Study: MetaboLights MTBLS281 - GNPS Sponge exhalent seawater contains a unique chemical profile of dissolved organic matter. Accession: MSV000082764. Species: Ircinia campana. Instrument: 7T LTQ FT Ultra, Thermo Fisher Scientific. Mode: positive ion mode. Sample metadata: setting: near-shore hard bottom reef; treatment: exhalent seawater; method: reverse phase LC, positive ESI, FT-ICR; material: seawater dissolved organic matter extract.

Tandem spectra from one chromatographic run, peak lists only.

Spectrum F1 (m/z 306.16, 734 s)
strong (>30%): 154.978 217.044 173.058 218.060 288.104
medium (5-30%): 156.013 261.040 174.027 262.103 287.082 289.126 199.165
weak (<5%): 110.897 270.179 260.123 200.019

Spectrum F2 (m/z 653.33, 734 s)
strong (>30%): 653.337
medium (5-30%): 635.221 477.224 617.106 565.322 609.293 636.142
weak (<5%): 433.204 521.253 634.483 389.155 331.129 596.008 375.345 643.945 637.998 644.543 590.952 599.248 612.888 618.138 573.133 381.327 608.212 592.905 345.295 348.317 523.241 507.534 491.043 571.418 615.188 586.804 307.097 575.124 541.060

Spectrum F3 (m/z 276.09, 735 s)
strong (>30%): 258.014
medium (5-30%): 230.206 215.265 231.154 259.106 232.197 216.134 248.108 233.205 136.108 234.035 244.181
weak (<5%): 190.107 240.098 206.030 257.171 211.952 150.045 142.932 266.854 205.194 188.159 214.205 247.238 217.099 176.096 229.162 201.044 235.195 202.119

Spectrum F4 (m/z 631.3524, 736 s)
strong (>30%): 613.260 437.266 393.159 349.165 612.750
medium (5-30%): 261.091 305.116 283.193 327.155 587.140 595.181 614.161 481.204 217.128 621.972 569.134 586.240 559.464 588.058 239.066 533.187 596.015 589.563 551.531 585.198 603.450 622.903 591.161 573.171 524.983
weak (<5%): 570.117 571.155 325.323 530.377 577.225 287.075

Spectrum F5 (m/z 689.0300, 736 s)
strong (>30%): 670.143 671.142 653.066
medium (5-30%): 645.338 624.150 627.031 652.446 656.305 560.531 635.412 642.017 643.903 590.548 657.098 512.236 672.063 658.145 680.042 592.010 557.995 555.168 613.102
weak (<5%): 648.677 623.258 615.395 625.255 660.312 630.151 377.243 666.831 491.382 585.649 530.090 543.078 614.315 653.896

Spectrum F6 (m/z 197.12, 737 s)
strong (>30%): 154.971 178.978
medium (5-30%): 110.954 138.993 125.110 151.048 161.005 86.932 168.973 137.057 108.970
weak (<5%): 153.033 127.075 107.021 82.873 105.023 135.090

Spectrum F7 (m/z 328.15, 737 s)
strong (>30%): 310.139 311.107
medium (5-30%): 284.024 282.999 293.030 282.129 292.154 265.018 199.139 266.185 285.304 286.156 272.252
weak (<5%): 268.122 309.255 200.148 191.998 267.183 269.169 221.270 240.283 228.202 235.857 218.082 264.172

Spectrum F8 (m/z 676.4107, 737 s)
strong (>30%): 631.099 393.081 659.191 632.152
medium (5-30%): 437.279 283.092 660.210 239.068 260.922 438.180 633.320 305.120 641.017 658.498 349.036 668.321 327.192 615.186 394.194 623.322 240.203 306.190
weak (<5%): 217.230 595.210 481.222 645.565 642.138 549.120 610.311 637.207 585.020 575.326 357.270 611.581 218.224 613.419

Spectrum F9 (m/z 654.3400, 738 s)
strong (>30%): 636.167 433.203 637.232
medium (5-30%): 389.200 610.187 618.225 600.280 477.281 565.396 434.030 645.358 617.371 609.227 390.260 619.176 592.318 635.381 626.060 287.114 566.183 478.272 625.021 399.963 608.197
weak (<5%): 396.281 546.243 593.482 544.528 557.243 507.797 490.241 622.166 536.355 642.891 454.342 233.241

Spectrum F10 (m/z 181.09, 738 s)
strong (>30%): 162.960
medium (5-30%): 134.954 98.973 139.027 181.092 163.923 122.999 121.005 139.856 153.016 149.018 125.030
weak (<5%): 111.120 136.860 144.879 93.111 136.023 109.046 169.072 95.107

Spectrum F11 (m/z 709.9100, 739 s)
strong (>30%): 691.221 692.170
medium (5-30%): 673.042 665.344 678.131 674.033 700.543 583.123 528.166 693.363 664.043 582.127 660.173 655.283 638.428 675.450 518.457 547.329 516.307 647.398 524.049 656.222 635.234 648.532 663.207 529.283 629.112 627.234 467.007 574.421 601.241 680.799 337.027 416.804 611.506 238.139

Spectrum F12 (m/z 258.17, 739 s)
strong (>30%): 240.051 240.995
medium (5-30%): 230.113 213.022 230.989 212.038 213.869 76.023
weak (<5%): 229.210 147.159 216.172 154.031 199.034 242.269 188.239 181.001 176.055 123.099 197.963 164.125 195.120 243.059 184.178 182.853 223.147 200.235 225.851 201.985 101.935 137.995

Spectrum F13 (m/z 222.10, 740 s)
strong (>30%): 204.011 148.045
medium (5-30%): 179.941 129.914 87.913 115.992 194.126 178.074 203.099 175.038 176.093
weak (<5%): 162.044 101.977 97.978 143.983 166.160 205.097 162.995 148.990 146.981 165.009

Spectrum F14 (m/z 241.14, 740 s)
strong (>30%): 223.030
medium (5-30%): 212.950 180.946 204.936 195.094 197.060 199.043
weak (<5%): 224.210 209.022 165.149 196.111 155.191 177.137 149.086 135.119 126.005 173.083 137.925 182.988

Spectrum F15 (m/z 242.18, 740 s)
strong (>30%): 224.013 196.933 224.985
medium (5-30%): 214.014 154.163 182.070 205.866 198.005 200.075
weak (<5%): 195.999 184.212 108.996 180.062 200.999 213.082 207.980 172.044 171.058 116.023 134.072 168.159 199.027 128.145 215.212 166.018 191.773 124.919

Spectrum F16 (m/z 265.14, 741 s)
strong (>30%): 247.075
medium (5-30%): 219.101 229.059 205.080 248.063 237.181 221.185 191.097
weak (<5%): 203.123 207.089 209.176 187.127 173.040 220.038 177.027 222.089 222.864 124.922 137.183 233.050

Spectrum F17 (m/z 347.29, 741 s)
strong (>30%): 174.133 214.058 329.109
medium (5-30%): 156.013 301.064 311.040 330.071
weak (<5%): 303.110 287.098 293.130 319.064 285.103 283.186

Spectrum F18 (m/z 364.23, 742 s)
strong (>30%): 260.220
medium (5-30%): 346.079 156.077 218.047 322.115 347.028
weak (<5%): 318.174 174.208 345.175 328.158 319.107

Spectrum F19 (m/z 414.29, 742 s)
strong (>30%): 351.103 396.058 396.984
medium (5-30%): 368.093 379.084 370.223 371.304 352.179 369.036 333.109
weak (<5%): 386.111 378.175 354.259 350.193 343.181 376.350 399.147 405.404 353.115

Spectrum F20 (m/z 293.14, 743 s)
strong (>30%): 275.049
medium (5-30%): 274.203 247.116 257.084 265.031 233.163 251.095 249.012 229.277
weak (<5%): 189.118 248.036 276.158 250.175 260.988 211.141 231.142 186.907 237.036 203.103

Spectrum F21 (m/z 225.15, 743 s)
strong (>30%): 207.083
medium (5-30%): 179.089 197.036 164.969 183.108 188.955
weak (<5%): 208.062 167.070 181.198 161.061 195.118 204.181 169.068 147.006 163.044 151.030 180.110 148.967 123.085 119.114 137.116 196.175

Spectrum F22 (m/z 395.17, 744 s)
strong (>30%): 377.082
medium (5-30%): 359.159 350.144 378.199 349.043 376.401 351.060
weak (<5%): 331.201 386.082 360.079 367.209 363.108 312.944 335.056 319.100 293.024 365.225 323.232 239.147 249.239 347.280 233.052 358.315

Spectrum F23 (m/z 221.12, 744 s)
strong (>30%): 203.073
medium (5-30%): 193.017 175.049 179.105 145.013 161.039 204.067 177.050 202.099
weak (<5%): 165.004 107.088 185.087 137.040 162.133 157.126 133.022 164.033

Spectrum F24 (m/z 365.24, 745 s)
strong (>30%): 260.170
medium (5-30%): 261.165 347.062 156.075 218.125 322.030
weak (<5%): 174.159 323.174 219.103 319.012 157.088 346.194 329.213 348.077

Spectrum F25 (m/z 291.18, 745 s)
strong (>30%): 273.040
medium (5-30%): 247.152 274.235 245.101 263.136 255.048 231.054
weak (<5%): 249.057 229.008 227.136 246.114 199.180

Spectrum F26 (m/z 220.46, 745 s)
strong (>30%): 202.075 203.047
medium (5-30%): 175.037 174.032 178.215 192.163 179.048 193.189 204.126 177.076 176.045 188.135 148.848 160.980 206.145 205.079 165.002 164.092
weak (<5%): 136.090 120.877 148.077 158.963 162.038 147.038 121.995 150.007 124.070 142.155 108.993 172.897 132.919

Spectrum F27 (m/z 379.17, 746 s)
strong (>30%): 361.099
medium (5-30%): 343.018 333.071 362.084 360.210 319.179 315.269 335.244
weak (<5%): 325.367 347.110 289.131 279.143 351.046 297.129 337.299 334.103 307.329 287.125 233.246 369.954 145.120 254.980 314.743 305.083 251.880 274.138 317.177 318.373

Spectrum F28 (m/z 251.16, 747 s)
strong (>30%): 233.031
medium (5-30%): 215.207 189.109 191.204 204.968 195.062 223.069 177.062 173.047 163.162 233.996 193.176 209.183
weak (<5%): 123.083 206.985 206.047 132.994 175.004 145.002 157.170 137.085 179.176 218.997 187.230 155.041

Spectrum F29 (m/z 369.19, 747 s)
strong (>30%): 351.104
medium (5-30%): 352.122 323.019 350.228 332.989 324.085 325.126 341.060
weak (<5%): 326.007 327.198 309.156 305.097 306.081 307.095 314.944 342.151 337.214 334.205 322.094 353.167 265.070 211.046

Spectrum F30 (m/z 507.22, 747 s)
strong (>30%): 489.061
medium (5-30%): 471.108 490.042 488.369 463.216 461.103 447.289 480.013 453.101 443.272 468.177 462.077
weak (<5%): 293.071 472.109 445.191 498.734 475.541 310.881 446.226 406.202 460.362 492.950 498.178 424.120 436.891 408.958 444.329 463.730 407.065 446.771 227.948 378.028 466.195
